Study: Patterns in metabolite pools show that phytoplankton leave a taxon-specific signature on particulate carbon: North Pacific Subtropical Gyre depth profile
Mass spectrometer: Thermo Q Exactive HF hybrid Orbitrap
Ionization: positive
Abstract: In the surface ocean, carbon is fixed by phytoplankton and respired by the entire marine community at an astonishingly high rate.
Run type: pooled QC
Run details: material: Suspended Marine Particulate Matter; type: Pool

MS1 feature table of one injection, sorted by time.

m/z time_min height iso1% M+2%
133.086 0.35 4.0e4 - -
201.124 0.35 3.9e4 - -
215.980 0.35 3.8e4 - -
130.008 0.36 4.2e4 - -
150.040 0.36 3.5e4 - -
149.056 0.37 6.0e4 - -
184.072 0.37 4.3e4 - -
208.156 0.37 4.0e4 - -
201.135 0.37 3.8e4 - -
186.981 0.37 3.8e4 - -
427.379 0.37 3.7e4 - -
253.180 0.37 4.0e4 - -
173.030 0.38 4.3e4 - -
149.096 0.38 3.5e4 - -
114.967 0.38 3.4e4 - -
196.017 0.39 1.4e5 - -
241.216 0.39 4.9e4 - -
149.133 0.40 3.9e4 - -
129.111 0.40 3.4e4 - -
216.096 0.40 2.0e5 - -
436.343 0.40 4.7e4 - -
127.106 0.41 1.4e5 - -
117.074 0.41 4.9e4 - -
171.006 0.42 3.4e4 - -
161.092 0.42 8.3e4 - -
171.102 0.43 8.7e4 - -
213.185 0.43 7.2e4 - -
213.135 0.43 4.3e4 - -
102.971 0.43 3.4e4 - -
136.062 0.44 6.4e5 - -
128.082 0.44 3.1e5 - -
127.039 0.44 2.5e5 - -
132.066 0.44 1.8e5 - -
151.097 0.44 1.2e5 - -
231.088 0.44 1.0e5 - -
131.071 0.44 8.5e4 - -
101.108 0.44 8.4e4 - -
184.108 0.44 8.2e4 - -
130.050 0.44 7.3e4 - -
127.062 0.44 6.9e4 - -
181.086 0.44 6.0e4 - -
118.123 0.44 5.4e4 - -
141.055 0.44 5.1e4 - -
156.102 0.44 5.1e4 - -
173.117 0.44 4.9e4 - -
187.133 0.44 4.9e4 - -
200.147 0.44 4.4e4 - -
173.081 0.44 4.0e4 - -
199.097 0.44 3.6e4 - -
157.109 0.45 6.7e4 - -
200.103 0.45 4.3e4 - -
180.125 0.45 3.6e4 - -
149.941 0.47 4.0e4 - -
188.103 0.48 1.3e5 - -
153.102 0.48 3.5e4 - -
135.077 0.49 2.3e5 - -
183.124 0.49 1.5e5 - -
141.114 0.49 9.2e4 - -
204.098 0.49 4.7e4 - -
100.087 0.50 5.9e5 - -
144.113 0.50 4.4e5 - -
133.097 0.50 4.1e5 - -
115.087 0.50 3.7e5 - -
139.098 0.50 3.5e5 - -
116.082 0.50 3.1e5 - -
172.108 0.50 3.0e5 - -
170.093 0.50 2.8e5 - -
134.045 0.50 2.5e5 - -
181.108 0.50 1.6e5 - -
160.108 0.50 1.6e5 - -
186.087 0.50 1.5e5 - -
149.092 0.50 1.2e5 - -
159.077 0.50 1.2e5 - -
174.088 0.50 1.1e5 - -
174.124 0.50 1.1e5 - -
339.069 0.50 9.7e4 - -
173.092 0.50 8.3e4 - -
148.061 0.50 8.1e4 - -
199.119 0.50 6.7e4 - -
105.066 0.50 6.3e4 - -
187.119 0.50 4.7e4 - -
184.072 0.50 4.2e4 - -
515.414 0.50 3.8e4 - -
427.379 0.50 3.7e4 - -
175.108 0.50 3.4e4 - -
132.077 0.50 9.6e4 - -
176.103 0.50 7.1e4 - -
271.227 0.50 5.2e4 - -
179.066 0.50 3.8e4 - -
201.135 0.50 3.7e4 - -
216.096 0.51 2.3e5 - -
208.156 0.51 3.6e4 - -
110.080 0.51 3.5e4 - -
220.051 0.51 3.4e4 - -
90.056 0.51 5.4e5 11 -
133.061 0.51 3.2e5 - -
167.129 0.51 3.0e5 - -
145.097 0.51 2.2e5 - -
161.056 0.51 8.9e4 - -
118.098 0.51 6.3e4 - -
190.119 0.51 5.2e4 - -
148.080 0.51 5.1e4 - -
299.258 0.51 4.9e4 - -
102.533 0.51 4.4e4 - -
445.121 0.51 3.8e4 - -
91.051 0.52 1.8e5 - -
104.035 0.52 1.6e5 - -
120.066 0.52 9.4e4 - -
92.071 0.52 6.1e4 - -
185.117 0.52 6.0e4 - -
208.575 0.52 6.2e4 - -
138.480 0.52 5.5e4 - -
213.925 0.52 4.2e4 - -
196.048 0.53 3.7e5 - -
143.040 0.53 2.6e5 - -
227.201 0.53 6.1e4 - -
195.088 0.53 2.6e5 - -
132.085 0.53 2.2e5 - -
198.185 0.53 1.8e5 - -
158.003 0.53 1.6e5 - -
180.990 0.53 1.4e5 - -
120.024 0.53 9.9e4 - -
171.102 0.53 9.3e4 - -
148.019 0.53 8.3e4 - -
167.999 0.53 8.2e4 - -
130.008 0.53 8.1e4 - -
176.014 0.53 6.3e4 - -
166.991 0.53 5.4e4 - -
171.035 0.53 5.4e4 - -
142.134 0.53 5.3e4 - -
231.088 0.53 5.2e4 - -
147.113 0.53 4.8e4 - -
274.090 0.53 4.3e4 - -
197.117 0.53 4.0e4 - -
209.104 0.53 3.8e4 - -
138.055 0.53 3.7e4 - -
92.035 0.54 1.2e5 - -
221.154 0.54 4.2e4 - -
99.014 0.55 6.5e4 - -
111.541 0.55 5.6e4 - -
176.554 0.56 1.2e5 - -
188.564 0.56 1.2e5 - -
139.982 0.56 9.3e4 - -
185.024 0.56 6.1e4 - -
211.170 0.56 5.3e4 - -
96.069 0.56 4.0e4 - -
108.056 0.56 3.4e4 - -
195.123 0.56 1.9e5 - -
175.535 0.56 5.1e4 - -
194.041 0.58 4.8e5 - -
213.001 0.58 5.4e5 - -
402.963 0.58 5.2e5 - -
334.429 0.59 5.6e5 - -
151.516 0.59 5.6e5 - -
325.089 0.59 5.0e5 - -
480.897 0.59 4.6e5 - -
179.054 0.59 4.5e5 - -
261.462 0.59 6.6e5 - -
286.633 0.59 6.1e5 - -
469.888 0.59 5.5e5 - -
299.943 0.59 5.2e5 - -
287.299 0.59 5.0e5 - -
292.484 0.59 4.9e5 - -
484.874 0.60 6.0e5 - -
374.946 0.60 5.8e5 - -
482.395 0.60 5.6e5 - -
375.446 0.60 5.6e5 - -
339.946 0.60 5.6e5 - -
99.532 0.60 5.2e5 - -
426.895 0.60 5.2e5 - -
222.009 0.60 5.1e5 - -
472.866 0.60 5.0e5 - -
300.642 0.60 4.9e5 - -
221.023 0.60 4.9e5 - -
207.485 0.60 4.6e5 - -
375.944 0.60 4.5e5 - -
409.920 0.60 4.3e5 - -
216.972 0.60 6.4e5 - -
185.498 0.60 6.3e5 - -
366.925 0.60 6.2e5 - -
481.396 0.60 6.2e5 80 -
164.518 0.60 6.1e5 - -
483.375 0.60 6.1e5 97 -
452.875 0.60 5.4e5 - -
166.550 0.60 5.4e5 - -
202.474 0.60 5.4e5 - -
383.933 0.60 5.3e5 - -
321.936 0.60 5.2e5 - -
115.059 0.60 5.2e5 - -
327.945 0.60 5.1e5 - -
502.871 0.60 4.9e5 98 -
256.007 0.60 4.8e5 - -
287.966 0.60 4.6e5 - -
213.982 0.60 4.4e5 - -
306.441 0.60 3.9e5 - -
263.050 0.61 6.6e5 - -
184.512 0.61 6.5e5 - -
298.950 0.61 6.4e5 - -
433.933 0.61 6.4e5 - -
95.543 0.61 6.3e5 - -
